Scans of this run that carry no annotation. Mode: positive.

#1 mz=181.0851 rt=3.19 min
#|mass|height
1|181.085|100
2|123.042|20
3|159.971|14
4|141.962|11
5|113.964|8
6|97.971|6
7|130.967|4
8|157.977|4
9|131.976|4
10|95.973|3
11|108.038|2
12|176.094|2
13|141.028|2
14|83.091|2

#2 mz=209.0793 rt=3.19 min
#|mass|height
1|209.079|100
2|149.060|10
3|162.010|10
4|161.005|9
5|102.974|8
6|90.979|7
7|142.954|7
8|174.075|7
9|206.032|7
10|84.960|7
11|124.967|7
12|143.999|7
13|167.976|6
14|161.962|6

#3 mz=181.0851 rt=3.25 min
#|mass|height
1|181.085|100
2|123.044|35
3|159.970|13
4|113.968|7
5|157.977|6
6|97.964|3
7|131.974|3
8|177.987|2
9|171.013|2
10|141.003|2
11|141.053|2
12|140.952|2
13|176.981|2
14|112.943|2

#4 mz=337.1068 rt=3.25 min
#|mass|height
1|337.106|100
2|181.085|37
3|182.088|13
4|210.978|13
5|163.078|12
6|231.064|12
7|242.116|11
8|251.007|11
9|279.964|11
10|146.867|10
11|335.042|10
12|120.995|10
13|316.879|10
14|166.953|10

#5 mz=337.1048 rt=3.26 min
#|mass|height
1|337.107|100
2|181.084|54
3|157.015|17
4|163.154|16
5|139.008|16
6|335.219|15
7|129.991|14
8|275.092|14
9|217.825|13
10|131.002|13
11|319.757|12
12|286.932|12
13|294.910|12
14|268.977|11

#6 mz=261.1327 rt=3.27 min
#|mass|height
1|261.130|100
2|167.986|37
3|102.955|23
4|157.015|19
5|219.001|19
6|210.904|19
7|201.965|18
8|223.055|18
9|220.960|17
10|234.990|16
11|200.943|15
12|189.043|15
13|162.023|13
14|201.985|13

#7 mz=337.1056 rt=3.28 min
#|mass|height
1|337.103|100
2|181.089|51
3|299.991|30
4|257.992|21
5|292.987|20
6|215.065|18
7|218.973|17
8|166.980|16
9|290.855|15
10|224.010|15
11|220.906|14
12|247.024|13
13|310.835|13
14|123.040|13

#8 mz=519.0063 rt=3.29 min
#|mass|height
1|498.491|100
2|507.491|93
3|415.176|22
4|509.995|21
5|340.878|21
6|412.047|20
7|456.342|20
8|489.487|20
9|451.487|19
10|233.124|18
11|326.908|18
12|388.999|18
13|267.050|17
14|355.111|17

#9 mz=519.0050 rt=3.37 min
#|mass|height
1|507.502|100
2|498.491|56
3|435.434|20
4|384.403|19
5|438.006|19
6|410.873|18
7|451.475|17
8|165.871|17
9|310.956|17
10|401.056|16
11|442.482|16
12|410.173|16
13|305.996|16
14|336.861|16

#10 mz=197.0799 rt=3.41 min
#|mass|height
1|197.080|100
2|123.042|23
3|83.012|21
4|173.961|16
5|125.034|14
6|137.096|10
7|167.053|7
8|115.957|7
9|126.034|6
10|126.971|6
11|106.966|6
12|154.968|6
13|171.112|6
14|124.047|6

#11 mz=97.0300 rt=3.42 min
#|mass|height
1|85.008|100
2|86.010|98
3|95.013|90
4|78.988|63
5|87.005|57

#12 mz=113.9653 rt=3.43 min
#|mass|height
1|113.963|100
2|91.002|77
3|100.943|31
4|97.040|25
5|97.065|25
6|80.994|18
7|87.085|16
8|109.936|14
9|98.979|12
10|84.959|11
11|90.949|6

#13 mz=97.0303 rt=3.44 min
#|mass|height
1|87.005|100
2|79.054|40
3|78.001|39

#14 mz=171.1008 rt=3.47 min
#|mass|height
1|171.099|100
2|131.931|20
3|84.961|12
4|130.012|7
5|159.052|7
6|95.088|6
7|129.052|6
8|128.002|6
9|130.050|5
10|107.965|5
11|111.071|4
12|126.967|4
13|97.065|4
14|95.048|4

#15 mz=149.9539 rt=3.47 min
#|mass|height
1|105.965|100
2|98.976|33
3|107.960|28
4|104.016|23
5|75.047|19
6|133.038|18
7|139.982|18
8|124.991|16
9|123.010|14
10|90.980|12
11|132.003|12
12|123.854|9
13|106.965|6

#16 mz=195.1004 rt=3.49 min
#|mass|height
1|195.102|100
2|153.946|19
3|171.964|17
4|138.068|13
5|109.961|11
6|177.010|7
7|137.026|7
8|174.054|7
9|147.977|6
10|170.945|6
11|164.099|5
12|117.002|5
13|149.015|5
14|151.094|5

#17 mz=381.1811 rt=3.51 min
#|mass|height
1|233.074|100
2|251.082|53
3|252.089|41
4|205.079|25
5|234.070|18
6|335.181|14
7|195.102|14
8|268.940|12
9|183.059|12
10|188.064|11
11|223.089|10
12|193.023|10
13|158.998|9
14|195.035|8

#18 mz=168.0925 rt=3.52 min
#|mass|height
1|84.961|100
2|168.093|67
3|121.053|19
4|125.990|15
5|109.066|11
6|123.080|11
7|139.039|10
8|144.000|8
9|133.982|7
10|149.013|7
11|148.077|6
12|104.032|6
13|145.056|6
14|162.012|6

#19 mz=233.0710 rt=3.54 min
#|mass|height
1|233.070|100
2|205.078|92
3|223.089|59
4|147.034|41
5|165.044|38
6|187.065|23
7|82.982|13
8|144.959|12
9|131.089|12
10|203.943|11
11|153.068|11
12|172.110|11
13|140.986|11
14|186.967|11

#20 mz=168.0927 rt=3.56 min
#|mass|height
1|84.962|100
2|168.093|52
3|125.986|47
4|109.066|42
5|144.001|28
6|123.044|16
7|150.098|16
8|132.111|15
9|151.101|15
10|111.047|13
11|132.071|13
12|84.934|12
13|147.069|12
14|112.045|12

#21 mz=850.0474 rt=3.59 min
#|mass|height
1|807.997|100
2|809.008|33
3|675.966|14
4|245.937|12
5|411.953|10
6|510.268|9
7|598.896|9
8|339.945|8
9|637.917|8
10|391.940|7
11|622.834|7
12|429.916|7
13|503.939|7
14|194.967|6

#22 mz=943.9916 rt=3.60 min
#|mass|height
1|943.987|100
2|576.254|31
3|566.101|26
4|574.883|25
5|780.432|24
6|512.851|23
7|550.766|23
8|729.148|21
9|192.875|20
10|435.826|20
11|168.867|20
12|753.133|19
13|791.518|19
14|794.757|19

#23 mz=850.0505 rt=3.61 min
#|mass|height
1|808.005|100
2|850.057|33
3|809.007|18
4|655.984|8
5|175.989|7
6|481.840|6
7|375.977|6
8|431.956|6
9|636.445|6
10|243.937|5
11|358.937|5
12|373.146|5
13|225.928|5
14|675.041|5

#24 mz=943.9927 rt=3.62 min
#|mass|height
1|943.988|100
2|433.914|19
3|532.472|19
4|746.923|17
5|537.313|17
6|622.864|16
7|544.749|16
8|654.195|14
9|788.824|14
10|411.938|14
11|436.834|14
12|348.783|14
13|370.191|14
14|754.249|13

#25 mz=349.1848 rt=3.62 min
#|mass|height
1|349.180|100
2|186.039|18
3|182.954|17
4|187.030|17
5|281.993|15
6|161.109|15
7|283.976|14
8|247.097|14
9|300.857|14
10|127.038|13
11|265.123|13
12|223.981|13
13|326.903|13
14|243.062|12

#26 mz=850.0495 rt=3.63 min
#|mass|height
1|808.000|100
2|808.993|21
3|850.061|17
4|248.916|13
5|675.988|13
6|155.002|10
7|655.976|8
8|627.376|7
9|152.062|6
10|243.912|6
11|694.004|5
12|409.946|5
13|562.899|5
14|360.927|5

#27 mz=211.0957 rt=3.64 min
#|mass|height
1|211.094|100
2|123.042|48
3|84.961|31
4|175.112|20
5|166.030|18
6|141.051|18
7|192.124|16
8|125.952|15
9|156.064|15
10|188.966|15
11|143.996|14
12|172.036|14
13|168.924|12
14|193.146|12

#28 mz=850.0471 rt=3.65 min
#|mass|height
1|808.002|100
2|319.930|16
3|850.045|14
4|808.998|11
5|248.920|9
6|173.994|8
7|808.961|7
8|185.949|7
9|232.920|6
10|502.978|5
11|422.959|5
12|693.778|5
13|603.816|5
14|401.964|5

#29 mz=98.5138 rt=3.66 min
#|mass|height
1|87.005|100
2|96.013|53
3|78.002|16

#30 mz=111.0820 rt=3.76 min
#|mass|height
1|87.005|100
2|96.010|54
3|111.083|50
4|78.001|47
5|97.012|23
6|88.004|18
7|100.019|13
8|84.017|11
9|106.018|11
10|99.015|11
11|79.002|10
12|98.030|10
13|102.028|10
14|88.022|9

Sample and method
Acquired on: maXis 4G
Study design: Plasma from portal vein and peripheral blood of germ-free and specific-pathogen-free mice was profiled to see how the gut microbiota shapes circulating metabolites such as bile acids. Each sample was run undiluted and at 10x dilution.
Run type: blank
Study: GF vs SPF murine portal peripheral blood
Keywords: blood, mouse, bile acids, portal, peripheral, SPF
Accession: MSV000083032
